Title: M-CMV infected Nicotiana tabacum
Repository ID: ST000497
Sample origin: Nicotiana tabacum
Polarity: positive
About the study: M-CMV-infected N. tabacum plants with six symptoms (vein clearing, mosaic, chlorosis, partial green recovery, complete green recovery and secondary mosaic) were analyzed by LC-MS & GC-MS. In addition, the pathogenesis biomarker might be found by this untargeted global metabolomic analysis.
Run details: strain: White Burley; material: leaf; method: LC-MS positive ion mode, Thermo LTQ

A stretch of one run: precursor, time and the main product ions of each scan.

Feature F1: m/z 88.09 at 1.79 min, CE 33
mass	norm. int.
86.90	74
87.92	999

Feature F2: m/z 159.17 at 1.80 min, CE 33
mass	norm. int.
101.84	19
118.03	10
130.86	160
132.05	18
139.89	16
140.97	56
141.99	10
159.05	999

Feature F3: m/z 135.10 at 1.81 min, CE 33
mass	norm. int.
88.95	999
106.98	32
135.14	257

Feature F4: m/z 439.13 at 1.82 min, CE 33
mass	norm. int.
173.99	94
220.10	999

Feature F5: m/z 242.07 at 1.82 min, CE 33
mass	norm. int.
120.03	782
120.96	33
144.92	247
194.90	20
196.02	999
197.17	92
210.02	24
223.05	121
224.04	80
225.04	142

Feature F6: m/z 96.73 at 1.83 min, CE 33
mass	norm. int.
95.95	519
96.99	999

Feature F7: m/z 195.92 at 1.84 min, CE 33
mass	norm. int.
138.01	159
163.28	188
163.94	999
176.95	70
177.99	45
178.98	36
181.93	50

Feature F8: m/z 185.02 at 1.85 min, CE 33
mass	norm. int.
110.12	34
133.94	999
156.97	24
166.03	55
166.96	130
167.99	49

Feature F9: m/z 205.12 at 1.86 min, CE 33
mass	norm. int.
148.97	117
169.05	103
169.95	270
174.00	26
186.09	499
187.01	999
187.96	73

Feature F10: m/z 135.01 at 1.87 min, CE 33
mass	norm. int.
88.97	999
106.99	30
135.01	225

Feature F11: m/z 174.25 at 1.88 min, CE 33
mass	norm. int.
126.01	98
127.03	587
127.96	999
155.91	45
157.04	45

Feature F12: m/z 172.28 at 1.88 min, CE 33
mass	norm. int.
124.10	45
125.09	271
126.06	859
126.99	999
154.09	28
155.10	58
155.96	34

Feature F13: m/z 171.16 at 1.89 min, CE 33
mass	norm. int.
124.10	172
125.00	791
126.02	999
152.91	29
154.00	53
155.08	53

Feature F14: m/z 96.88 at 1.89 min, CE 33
mass	norm. int.
68.04	3
96.77	999

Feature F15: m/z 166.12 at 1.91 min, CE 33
mass	norm. int.
120.03	999
148.93	44

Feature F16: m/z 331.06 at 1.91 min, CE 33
mass	norm. int.
120.08	81
166.06	999

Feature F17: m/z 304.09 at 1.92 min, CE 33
mass	norm. int.
199.09	207
285.37	43
286.17	88
286.94	999

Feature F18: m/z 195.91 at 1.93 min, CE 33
mass	norm. int.
163.13	138
163.93	999
177.10	54
178.04	48
179.13	22
181.76	38

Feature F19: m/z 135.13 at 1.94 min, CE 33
mass	norm. int.
88.97	999
106.90	34
135.02	253

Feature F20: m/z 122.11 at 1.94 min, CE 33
mass	norm. int.
104.93	999
122.01	307

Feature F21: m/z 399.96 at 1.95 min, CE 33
mass	norm. int.
121.96	999
148.96	29
204.89	27
279.03	322

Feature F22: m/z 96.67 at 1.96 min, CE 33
mass	norm. int.
95.87	460
96.94	999

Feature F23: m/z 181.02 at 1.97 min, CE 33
mass	norm. int.
131.95	74
133.02	677
134.03	999
134.99	235
148.89	94
160.92	28
161.97	88
162.97	386
164.09	41

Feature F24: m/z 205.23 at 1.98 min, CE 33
mass	norm. int.
121.89	113
149.02	110
169.16	81
169.98	320
174.07	57
177.15	23
186.08	417
187.11	999
188.08	89

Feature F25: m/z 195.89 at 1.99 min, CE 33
mass	norm. int.
163.22	157
163.89	999
177.13	60
178.13	43
179.19	30
181.66	53

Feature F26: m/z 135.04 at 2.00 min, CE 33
mass	norm. int.
88.86	999
106.99	28
116.99	25
135.01	288

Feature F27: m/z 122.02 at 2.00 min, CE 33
mass	norm. int.
104.95	999
121.95	302

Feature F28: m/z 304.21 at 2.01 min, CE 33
mass	norm. int.
198.59	34
199.26	116
285.43	22
286.84	999

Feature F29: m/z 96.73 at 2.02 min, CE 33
mass	norm. int.
95.91	552
96.90	999

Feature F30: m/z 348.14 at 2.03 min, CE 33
mass	norm. int.
168.99	999
179.96	95
313.08	69
329.24	771
330.27	204
331.12	311

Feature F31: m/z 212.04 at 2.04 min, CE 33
mass	norm. int.
193.10	66
194.03	58
195.11	999

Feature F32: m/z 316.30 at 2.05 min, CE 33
mass	norm. int.
159.10	37
176.10	128
184.22	27
216.12	999
217.15	76
260.21	50

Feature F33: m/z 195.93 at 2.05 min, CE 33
mass	norm. int.
163.84	999
177.02	55
177.90	47
178.98	31
181.59	56

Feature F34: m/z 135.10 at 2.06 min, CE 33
mass	norm. int.
88.92	999
106.99	26
117.03	25
135.03	281

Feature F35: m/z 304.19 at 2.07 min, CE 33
mass	norm. int.
198.49	22
199.17	165
286.31	162
286.93	999

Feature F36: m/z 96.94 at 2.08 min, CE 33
mass	norm. int.
95.86	526
96.96	999

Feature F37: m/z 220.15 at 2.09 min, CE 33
mass	norm. int.
89.87	330
115.97	37
174.13	39
184.13	222
202.07	999

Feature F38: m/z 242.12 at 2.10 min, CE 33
mass	norm. int.
111.80	406
153.01	460
154.03	22
171.12	27
223.24	49
224.13	999
225.07	83

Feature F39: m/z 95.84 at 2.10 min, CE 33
mass	norm. int.
66.96	8
82.93	5
95.83	999

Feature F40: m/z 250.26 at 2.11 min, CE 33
mass	norm. int.
82.00	25
83.90	999

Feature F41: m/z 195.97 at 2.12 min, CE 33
mass	norm. int.
163.06	120
163.84	999
177.10	54
178.07	61
179.06	26
181.82	56

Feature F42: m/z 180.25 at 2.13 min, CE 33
mass	norm. int.
132.05	71
133.06	579
134.02	772
135.04	160
147.97	41
160.99	64
162.05	91
162.98	999

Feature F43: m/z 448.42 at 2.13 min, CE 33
mass	norm. int.
259.19	999
260.21	156
277.20	109
284.20	390
285.25	72
301.20	759
302.11	318
303.16	33
319.28	380
320.36	64
385.28	30
388.38	99
402.27	61
406.25	553
407.33	100
413.26	67
430.39	643
431.42	242
432.43	30

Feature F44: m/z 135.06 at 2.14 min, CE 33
mass	norm. int.
88.10	24
88.96	999
106.96	31
116.94	29
135.02	311

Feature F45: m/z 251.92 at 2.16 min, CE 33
mass	norm. int.
139.03	42
202.32	78
233.15	33
235.05	999

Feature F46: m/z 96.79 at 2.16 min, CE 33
mass	norm. int.
69.04	7
96.96	999

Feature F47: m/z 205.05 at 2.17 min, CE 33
mass	norm. int.
149.03	127
169.07	90
169.97	212
174.08	21
186.08	448
187.05	999
188.00	71

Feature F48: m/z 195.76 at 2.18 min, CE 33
mass	norm. int.
163.25	227
163.94	999
177.00	60
178.01	61
179.09	25
181.21	21
181.97	41

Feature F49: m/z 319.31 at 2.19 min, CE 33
mass	norm. int.
259.29	24
277.21	999
278.16	146
284.21	495
285.17	79
301.23	189
302.20	400
303.22	68

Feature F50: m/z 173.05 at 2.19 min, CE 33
mass	norm. int.
125.84	24
127.03	28
137.06	27
140.97	40
145.11	22
153.97	39
155.23	230
155.99	999
172.96	53

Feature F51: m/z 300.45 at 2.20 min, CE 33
mass	norm. int.
123.12	55
143.09	75
158.98	50
184.23	42
193.21	999
202.01	89
206.29	27
216.23	100
221.89	29
230.28	111
234.39	156
245.08	27
250.18	934
250.91	308
272.28	215
283.24	49
